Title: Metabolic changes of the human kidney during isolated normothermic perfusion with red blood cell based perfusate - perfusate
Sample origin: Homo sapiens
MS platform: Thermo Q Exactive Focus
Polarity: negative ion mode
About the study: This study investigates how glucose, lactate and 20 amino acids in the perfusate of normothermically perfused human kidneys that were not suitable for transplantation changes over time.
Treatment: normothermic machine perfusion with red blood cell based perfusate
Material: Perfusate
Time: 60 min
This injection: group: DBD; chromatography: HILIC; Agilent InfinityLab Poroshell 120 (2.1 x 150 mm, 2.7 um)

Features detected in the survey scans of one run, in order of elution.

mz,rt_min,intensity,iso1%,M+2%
221.970,3.60,6.8e4,-,-
149.025,3.61,5.9e4,-,-
203.129,3.61,4.2e4,-,-
257.096,3.61,3.4e4,-,-
173.968,3.62,1.6e5,-,-
186.002,3.63,1.1e5,-,-
305.054,3.63,1.0e5,-,-
161.935,3.63,2.0e5,14,-
277.059,3.63,1.7e5,10,-
215.032,3.63,1.2e5,-,-
237.916,3.63,9.5e4,-,-
237.008,3.63,9.0e4,-,-
204.942,3.63,4.3e4,-,-
183.934,3.63,3.6e4,-,-
293.073,3.63,3.3e4,-,-
290.919,3.64,7.7e4,-,-
142.925,3.64,4.9e4,-,-
184.005,3.65,1.6e5,-,-
250.948,3.65,4.8e4,-,-
176.961,3.65,2.4e5,-,-
406.135,3.65,7.7e4,-,-
201.983,3.65,7.2e4,-,-
239.912,3.65,6.5e4,-,-
380.013,3.66,1.5e5,-,-
226.996,3.66,1.0e5,-,-
297.063,3.66,5.7e4,-,-
439.969,3.66,5.5e4,-,-
270.798,3.66,4.7e4,-,-
265.039,3.66,4.4e4,-,-
267.036,3.66,3.7e4,-,-
150.886,3.66,1.9e5,-,-
152.883,3.66,1.8e5,-,-
243.135,3.66,4.5e4,-,-
247.990,3.66,3.2e4,-,-
160.043,3.67,2.7e5,-,-
162.934,3.67,4.9e4,-,-
248.096,3.68,6.4e4,-,-
167.048,3.68,5.6e4,-,-
162.023,3.69,3.4e4,-,-
344.022,3.69,3.1e4,-,-
119.976,3.69,3.1e4,-,-
202.108,3.69,4.0e4,-,-
199.038,3.70,1.1e5,-,-
132.038,3.70,5.0e4,-,-
232.801,3.70,3.6e4,-,-
134.937,3.70,3.4e4,-,-
196.020,3.70,3.4e4,-,-
335.037,3.71,1.9e5,11,36
166.022,3.71,1.1e5,-,-
157.976,3.72,5.4e4,-,-
266.803,3.72,4.1e4,-,-
132.075,3.73,1.8e5,-,-
268.801,3.73,6.4e4,-,-
212.839,3.73,3.9e4,-,-
154.881,3.75,6.7e4,-,-
210.842,3.75,6.7e4,-,-
231.802,3.75,3.7e4,-,-
333.040,3.75,1.9e5,-,-
214.021,3.75,1.1e5,-,-
229.119,3.75,8.0e4,-,-
236.799,3.75,5.0e4,-,-
201.035,3.75,4.7e4,-,-
192.033,3.75,4.0e4,-,-
299.060,3.76,3.9e4,-,-
441.966,3.76,3.5e4,-,-
233.799,3.76,3.1e4,-,-
342.025,3.77,4.9e4,-,-
228.803,3.77,4.0e4,-,-
228.993,3.77,3.5e4,-,-
263.084,3.78,8.8e4,-,-
214.027,3.79,5.8e4,-,-
208.845,3.79,5.9e4,-,-
234.802,3.79,4.5e4,-,-
230.801,3.80,5.3e4,-,-
189.113,3.81,4.8e4,-,-
174.023,3.82,5.0e4,-,-
437.972,3.84,5.4e4,-,-
126.031,3.84,5.0e4,-,-
259.820,3.84,4.2e4,-,-
382.010,3.85,1.2e5,-,-
208.061,3.85,3.7e4,-,-
263.817,3.86,3.3e4,-,-
261.822,3.86,5.2e4,-,-
258.821,3.86,4.1e4,-,-
255.822,3.86,3.5e4,-,-
160.061,3.87,4.2e4,-,-
119.985,3.88,3.8e4,-,-
74.033,3.88,3.4e4,-,-
84.009,3.89,2.4e5,-,-
117.056,3.89,1.8e5,-,-
138.890,3.90,9.1e4,-,-
257.820,3.90,4.1e4,-,-
112.084,3.90,3.4e4,-,-
193.013,3.92,3.0e4,-,-
114.056,3.96,4.9e4,-,-
126.028,3.96,3.5e4,-,-
134.936,3.96,4.4e4,-,-
263.945,3.97,3.1e4,-,-
113.048,3.98,1.6e5,-,-
157.036,3.98,1.3e5,-,-
